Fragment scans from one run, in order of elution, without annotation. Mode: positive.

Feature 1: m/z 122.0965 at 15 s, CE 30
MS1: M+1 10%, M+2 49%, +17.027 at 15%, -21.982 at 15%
Product m/z	RA
122.0965	1.00
79.0538	0.01

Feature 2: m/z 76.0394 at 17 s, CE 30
Product m/z	RA
76.0393	1.00
63.3858	0.64

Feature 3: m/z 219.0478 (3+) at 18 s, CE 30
Product m/z	RA
629.9417	0.02
308.9744	0.02
219.0477	1.00
153.4199	0.02
141.0005	0.74
105.0447	0.12
95.0492	0.25
53.0389	0.08

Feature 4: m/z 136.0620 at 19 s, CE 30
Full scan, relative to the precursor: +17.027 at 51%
Product m/z	RA
136.1124	0.04
136.0870	0.03
136.0619	1.00
136.0215	0.23

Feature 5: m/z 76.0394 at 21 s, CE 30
Product m/z	RA
76.0395	1.00
72.2573	0.49
53.7578	0.52

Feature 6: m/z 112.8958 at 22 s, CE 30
Product m/z	RA
112.8957	1.00
76.9361	0.59
70.0650	0.76

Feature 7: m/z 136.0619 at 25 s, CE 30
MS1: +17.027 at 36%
Product m/z	RA
136.0621	1.00
64.1193	0.03

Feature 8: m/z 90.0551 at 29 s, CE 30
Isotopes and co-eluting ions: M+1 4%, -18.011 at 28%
Product m/z	RA
90.0551	0.16
72.0810	1.00

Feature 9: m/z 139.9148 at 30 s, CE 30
Product m/z	RA
137.4834	1.00
99.1213	0.92
83.0904	0.86
55.2189	0.96
51.8251	0.94

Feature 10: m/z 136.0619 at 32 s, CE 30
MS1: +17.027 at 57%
Product m/z	RA
136.0618	1.00
129.1537	0.02

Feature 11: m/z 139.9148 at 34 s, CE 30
Product m/z	RA
74.8879	0.96
70.0394	0.88
62.0845	0.88
52.0555	1.00

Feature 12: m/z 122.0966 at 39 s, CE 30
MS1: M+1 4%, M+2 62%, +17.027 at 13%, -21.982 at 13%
Product m/z	RA
122.0965	1.00
110.1306	0.01

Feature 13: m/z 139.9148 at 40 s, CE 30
Product m/z	RA
128.3834	0.94
77.8979	0.87
68.2082	1.00
53.0795	0.85
52.3483	0.94

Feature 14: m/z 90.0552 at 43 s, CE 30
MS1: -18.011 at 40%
Product m/z	RA
72.0809	1.00

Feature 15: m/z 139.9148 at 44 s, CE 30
Product m/z	RA
121.5007	0.89
116.9713	1.00
104.6383	0.92
61.1450	0.93
56.9509	0.75
50.3215	0.76

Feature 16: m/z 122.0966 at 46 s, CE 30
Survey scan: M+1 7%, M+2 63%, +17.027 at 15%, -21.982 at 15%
Product m/z	RA
122.0966	1.00
79.0543	0.01

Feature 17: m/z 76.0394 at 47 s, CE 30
Product m/z	RA
76.0392	1.00
66.4465	0.74

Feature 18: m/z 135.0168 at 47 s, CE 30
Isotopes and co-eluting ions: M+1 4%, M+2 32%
Product m/z	RA
111.3352	0.82
101.8290	0.87
97.8643	0.98
97.7994	1.00
68.1053	0.80
60.3102	0.90
50.4356	0.94

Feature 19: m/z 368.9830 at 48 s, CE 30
Product m/z	RA
160.9484	0.07
135.0170	1.00
65.9541	0.09
56.0521	0.07

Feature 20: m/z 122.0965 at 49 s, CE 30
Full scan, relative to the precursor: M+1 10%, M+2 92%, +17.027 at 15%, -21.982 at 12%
Product m/z	RA
122.0966	1.00
79.0542	0.01

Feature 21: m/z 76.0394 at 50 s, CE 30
Product m/z	RA
76.0395	1.00
56.8139	0.51

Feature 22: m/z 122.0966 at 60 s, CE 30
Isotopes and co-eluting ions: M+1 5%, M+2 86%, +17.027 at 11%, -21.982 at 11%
Product m/z	RA
122.0965	1.00
79.0538	0.01

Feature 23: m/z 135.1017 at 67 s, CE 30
Product m/z	RA
73.0650	1.00

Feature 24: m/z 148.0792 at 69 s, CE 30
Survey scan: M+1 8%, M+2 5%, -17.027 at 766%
Product m/z	RA
148.0756	1.00
100.0759	0.73
58.8137	0.82

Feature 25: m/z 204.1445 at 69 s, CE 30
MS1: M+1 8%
Product m/z	RA
204.1444	1.00
144.1040	0.13
116.1088	0.01
51.0372	0.01
51.0341	0.01

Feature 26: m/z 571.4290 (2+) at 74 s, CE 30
Product m/z	RA
221.1386	0.13
199.1254	0.07
177.1124	0.30
133.0860	0.69
117.0913	0.07
102.0676	0.09
89.0598	1.00
87.0442	0.13
85.1014	0.13
80.0544	0.09

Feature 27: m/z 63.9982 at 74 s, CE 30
Product m/z	RA
62.1949	0.86
60.5755	0.83
59.7072	0.81
57.7133	0.93
57.4360	0.95
55.5757	0.86
55.0351	0.75
52.3289	0.86
52.0125	1.00
51.3317	0.84

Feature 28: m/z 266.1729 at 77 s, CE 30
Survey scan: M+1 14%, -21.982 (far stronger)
Product m/z	RA
266.1729	1.00
215.5513	0.02

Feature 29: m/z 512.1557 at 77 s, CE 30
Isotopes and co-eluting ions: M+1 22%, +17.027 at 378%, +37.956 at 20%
Product m/z	RA
512.1554	0.10
130.0652	1.00

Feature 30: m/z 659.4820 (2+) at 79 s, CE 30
Product m/z	RA
221.1384	0.15
177.1123	0.45
175.0977	0.05
155.0993	0.07
133.0860	1.00
131.0709	0.06
124.0807	0.08
117.0910	0.14
102.0674	0.12
97.1014	0.08

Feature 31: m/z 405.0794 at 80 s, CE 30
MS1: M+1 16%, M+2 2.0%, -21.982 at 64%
Product m/z	RA
405.0795	1.00

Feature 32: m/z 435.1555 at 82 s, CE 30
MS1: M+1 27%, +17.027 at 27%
Product m/z	RA
318.0974	0.04
130.0652	1.00

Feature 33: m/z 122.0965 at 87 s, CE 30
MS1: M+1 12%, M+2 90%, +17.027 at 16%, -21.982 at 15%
Product m/z	RA
122.0965	1.00
79.0542	0.01

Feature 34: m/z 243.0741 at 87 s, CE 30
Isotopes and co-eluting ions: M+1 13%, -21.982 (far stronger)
Product m/z	RA
243.0739	1.00

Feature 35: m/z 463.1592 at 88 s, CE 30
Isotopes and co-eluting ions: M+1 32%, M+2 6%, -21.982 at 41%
Product m/z	RA
243.0742	1.00

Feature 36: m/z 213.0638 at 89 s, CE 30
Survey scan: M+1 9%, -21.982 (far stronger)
Product m/z	RA
213.1587	0.01
213.1128	0.02
213.0636	1.00

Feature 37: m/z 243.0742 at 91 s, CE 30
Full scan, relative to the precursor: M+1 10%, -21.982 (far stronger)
Product m/z	RA
243.0742	1.00
243.0164	0.01

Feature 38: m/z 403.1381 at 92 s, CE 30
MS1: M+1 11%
Product m/z	RA
213.0636	1.00

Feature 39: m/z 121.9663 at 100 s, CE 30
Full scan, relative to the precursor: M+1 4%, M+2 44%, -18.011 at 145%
Product m/z	RA
116.8764	0.28
94.0480	1.00
79.0543	0.46

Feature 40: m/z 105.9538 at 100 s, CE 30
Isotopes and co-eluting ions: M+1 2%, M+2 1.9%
Product m/z	RA
64.9275	1.00
60.0447	0.12

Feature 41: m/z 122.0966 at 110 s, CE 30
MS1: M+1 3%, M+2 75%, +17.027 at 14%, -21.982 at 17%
Product m/z	RA
122.0965	1.00
79.0543	0.01

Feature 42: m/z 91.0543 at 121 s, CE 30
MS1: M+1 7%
Product m/z	RA
91.0543	1.00
65.0388	0.15

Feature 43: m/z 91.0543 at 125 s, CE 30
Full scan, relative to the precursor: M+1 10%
Product m/z	RA
91.0543	1.00
65.0388	0.16

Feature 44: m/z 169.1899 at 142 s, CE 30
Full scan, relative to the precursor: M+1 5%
Product m/z	RA
169.1898	0.67
101.0598	1.00
59.0494	0.10

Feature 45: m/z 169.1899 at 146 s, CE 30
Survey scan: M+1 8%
Product m/z	RA
169.1898	0.72
101.0599	1.00
59.0495	0.09

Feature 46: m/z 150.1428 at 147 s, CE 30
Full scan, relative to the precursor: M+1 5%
Product m/z	RA
150.1427	0.26
91.0692	1.00
60.0811	0.09

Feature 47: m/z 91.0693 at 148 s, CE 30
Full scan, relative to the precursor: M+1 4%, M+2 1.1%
Product m/z	RA
91.0692	1.00
65.0387	0.03

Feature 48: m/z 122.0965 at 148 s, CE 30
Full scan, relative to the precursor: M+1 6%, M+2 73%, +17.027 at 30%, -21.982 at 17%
Product m/z	RA
122.0965	1.00
79.0543	0.02

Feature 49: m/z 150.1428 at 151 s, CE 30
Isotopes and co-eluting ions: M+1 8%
Product m/z	RA
150.1428	0.28
91.0693	1.00
60.0811	0.08

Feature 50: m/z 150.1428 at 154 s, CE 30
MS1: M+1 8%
Product m/z	RA
150.1428	0.29
91.0692	1.00
60.0811	0.09

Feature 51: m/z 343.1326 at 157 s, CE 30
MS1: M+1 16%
Product m/z	RA
130.0652	1.00

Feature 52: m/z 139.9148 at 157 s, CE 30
Product m/z	RA
62.9148	1.00

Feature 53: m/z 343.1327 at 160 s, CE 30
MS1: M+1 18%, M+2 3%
Product m/z	RA
130.0652	1.00

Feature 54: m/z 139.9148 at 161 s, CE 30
Product m/z	RA
140.1266	0.19
140.1071	0.22
140.0709	0.18
140.0530	1.00

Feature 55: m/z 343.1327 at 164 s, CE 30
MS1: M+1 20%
Product m/z	RA
130.0652	1.00

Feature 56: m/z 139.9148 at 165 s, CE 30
Product m/z	RA
116.9717	1.00
57.4524	0.78
51.8432	0.64

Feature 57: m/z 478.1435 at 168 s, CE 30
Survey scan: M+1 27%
Product m/z	RA
478.1431	0.19
316.0903	1.00

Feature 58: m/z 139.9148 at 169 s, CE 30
Product m/z	RA
63.0814	0.96
55.0517	1.00

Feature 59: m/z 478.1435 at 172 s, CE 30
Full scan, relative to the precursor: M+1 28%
Product m/z	RA
478.1430	0.11
316.0904	1.00

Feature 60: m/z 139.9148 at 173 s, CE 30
Product m/z	RA
140.1070	1.00
140.0709	0.75

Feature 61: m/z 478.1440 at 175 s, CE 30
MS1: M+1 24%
Product m/z	RA
478.1433	0.27
316.0905	1.00

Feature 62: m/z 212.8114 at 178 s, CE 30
Product m/z	RA
195.0797	0.63
153.0911	0.59
88.0761	1.00

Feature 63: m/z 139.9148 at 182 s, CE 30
Product m/z	RA
65.9633	0.73
55.8984	1.00

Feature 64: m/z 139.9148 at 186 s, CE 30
Product m/z	RA
111.0354	1.00

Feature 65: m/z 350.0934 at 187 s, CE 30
Product m/z	RA
188.0405	1.00
85.0286	0.05

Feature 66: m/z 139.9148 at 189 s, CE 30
Product m/z	RA
118.1402	0.86
116.9722	1.00
62.9170	0.86

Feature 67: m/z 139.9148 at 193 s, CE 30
Product m/z	RA
98.8963	1.00

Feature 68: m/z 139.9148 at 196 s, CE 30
Product m/z	RA
93.0102	1.00
72.1051	0.88

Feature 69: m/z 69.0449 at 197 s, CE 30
Product m/z	RA
69.0448	1.00

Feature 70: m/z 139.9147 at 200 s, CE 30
Product m/z	RA
73.9635	1.00

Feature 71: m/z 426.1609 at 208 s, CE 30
Product m/z	RA
426.1596	1.00
368.1398	0.03
57.0580	0.02

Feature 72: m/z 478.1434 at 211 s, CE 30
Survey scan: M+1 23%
Product m/z	RA
478.1432	0.24
316.0904	1.00

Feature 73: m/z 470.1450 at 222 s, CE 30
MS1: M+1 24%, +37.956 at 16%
Product m/z	RA
130.0653	1.00

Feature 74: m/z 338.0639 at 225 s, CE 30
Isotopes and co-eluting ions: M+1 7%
Product m/z	RA
338.0671	0.95
159.0554	1.00
141.0913	0.12
136.8752	0.12
57.0702	0.14

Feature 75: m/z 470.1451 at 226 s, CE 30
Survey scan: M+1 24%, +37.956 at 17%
Product m/z	RA
130.0653	1.00

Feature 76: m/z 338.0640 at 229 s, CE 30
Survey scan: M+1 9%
Product m/z	RA
338.0646	1.00
159.0556	0.60
121.1025	0.09
69.0697	0.10
66.8853	0.08

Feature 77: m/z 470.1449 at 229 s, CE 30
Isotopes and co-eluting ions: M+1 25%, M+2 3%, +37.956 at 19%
Product m/z	RA
130.0652	1.00

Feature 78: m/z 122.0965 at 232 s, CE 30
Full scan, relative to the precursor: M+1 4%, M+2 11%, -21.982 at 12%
Product m/z	RA
122.0966	1.00
79.0543	0.03

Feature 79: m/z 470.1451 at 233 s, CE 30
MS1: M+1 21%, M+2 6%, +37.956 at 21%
Product m/z	RA
130.0652	1.00

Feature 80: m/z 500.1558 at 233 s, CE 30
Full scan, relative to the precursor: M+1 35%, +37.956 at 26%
Product m/z	RA
160.0758	1.00

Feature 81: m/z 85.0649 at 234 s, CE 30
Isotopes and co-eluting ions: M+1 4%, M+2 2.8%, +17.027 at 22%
Product m/z	RA
85.0649	1.00
68.0932	0.05

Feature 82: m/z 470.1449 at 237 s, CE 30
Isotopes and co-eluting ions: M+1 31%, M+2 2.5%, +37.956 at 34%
Product m/z	RA
130.0653	1.00

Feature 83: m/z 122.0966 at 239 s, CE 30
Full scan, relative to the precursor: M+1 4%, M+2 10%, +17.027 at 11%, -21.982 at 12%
Product m/z	RA
122.0966	1.00
79.0541	0.01

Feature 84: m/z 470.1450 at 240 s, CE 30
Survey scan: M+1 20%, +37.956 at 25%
Product m/z	RA
130.0653	1.00

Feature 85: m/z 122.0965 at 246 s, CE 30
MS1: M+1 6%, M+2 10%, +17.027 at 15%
Product m/z	RA
122.0965	1.00
79.0540	0.01

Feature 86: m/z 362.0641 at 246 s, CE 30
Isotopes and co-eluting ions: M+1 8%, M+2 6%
Product m/z	RA
362.0645	0.36
258.5168	0.06
190.0990	0.07
185.6435	0.06
165.0912	1.00
142.5620	0.05
104.5842	0.05
77.7248	0.05
66.6398	0.05
50.8590	0.04

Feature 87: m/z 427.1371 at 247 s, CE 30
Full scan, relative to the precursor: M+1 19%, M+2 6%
Product m/z	RA
427.1322	1.00
265.0838	0.15
220.0811	0.03
82.9452	0.02

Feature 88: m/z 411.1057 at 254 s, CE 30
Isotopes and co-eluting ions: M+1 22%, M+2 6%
Product m/z	RA
411.1054	1.00
249.1096	0.57
229.2577	0.06
120.0809	0.07

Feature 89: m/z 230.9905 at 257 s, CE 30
Product m/z	RA
214.0899	0.86
158.0272	1.00
141.0006	0.65
95.0493	0.09
72.0808	0.03

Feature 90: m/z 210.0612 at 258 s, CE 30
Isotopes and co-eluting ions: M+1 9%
Product m/z	RA
210.0590	0.55
141.0006	1.00
105.0450	0.27
95.0493	0.42
71.9444	0.08

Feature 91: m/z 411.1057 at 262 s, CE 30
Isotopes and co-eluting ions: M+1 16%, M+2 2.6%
Product m/z	RA
411.1048	1.00
386.4737	0.06
351.1187	0.08
249.1088	0.08
184.0749	0.08

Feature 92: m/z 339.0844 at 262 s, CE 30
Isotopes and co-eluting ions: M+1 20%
Product m/z	RA
339.0814	1.00
198.7793	0.12
177.0542	0.25
147.0470	0.19
137.0604	0.19

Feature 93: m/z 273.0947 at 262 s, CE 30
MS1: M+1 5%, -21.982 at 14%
Product m/z	RA
273.0946	1.00

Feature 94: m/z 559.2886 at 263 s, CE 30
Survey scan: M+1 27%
Product m/z	RA
559.2889	1.00
161.0794	0.03
160.0756	0.06
139.8266	0.01
139.8158	0.01

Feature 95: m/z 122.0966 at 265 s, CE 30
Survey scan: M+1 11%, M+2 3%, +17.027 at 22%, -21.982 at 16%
Product m/z	RA
122.0965	1.00
79.0541	0.01

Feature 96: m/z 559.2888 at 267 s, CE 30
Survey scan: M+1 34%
Product m/z	RA
559.2891	1.00
218.1005	0.01
160.0757	0.02
66.9581	0.01

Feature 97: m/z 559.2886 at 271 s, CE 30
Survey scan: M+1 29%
Product m/z	RA
559.2892	1.00
501.2655	0.02
239.0305	0.01
161.0788	0.05
160.0757	0.02

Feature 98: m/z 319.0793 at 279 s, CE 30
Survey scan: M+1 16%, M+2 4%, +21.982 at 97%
Product m/z	RA
319.0797	1.00
288.1240	0.03

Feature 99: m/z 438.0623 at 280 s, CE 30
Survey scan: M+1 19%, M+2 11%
Product m/z	RA
438.0622	1.00
276.0094	0.04

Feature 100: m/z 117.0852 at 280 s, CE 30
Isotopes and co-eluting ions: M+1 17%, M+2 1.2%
Product m/z	RA
117.0851	1.00
107.1007	0.02
89.0902	0.09
75.0634	0.02

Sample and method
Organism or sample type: Arabidopsis thaliana
Mass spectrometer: Thermo Q Exactive HF hybrid Orbitrap
Material: plant tissue
Method: HILIC amide, positive mode
Study: Arabidopsis Nit1 knockout metabolomics
Accession: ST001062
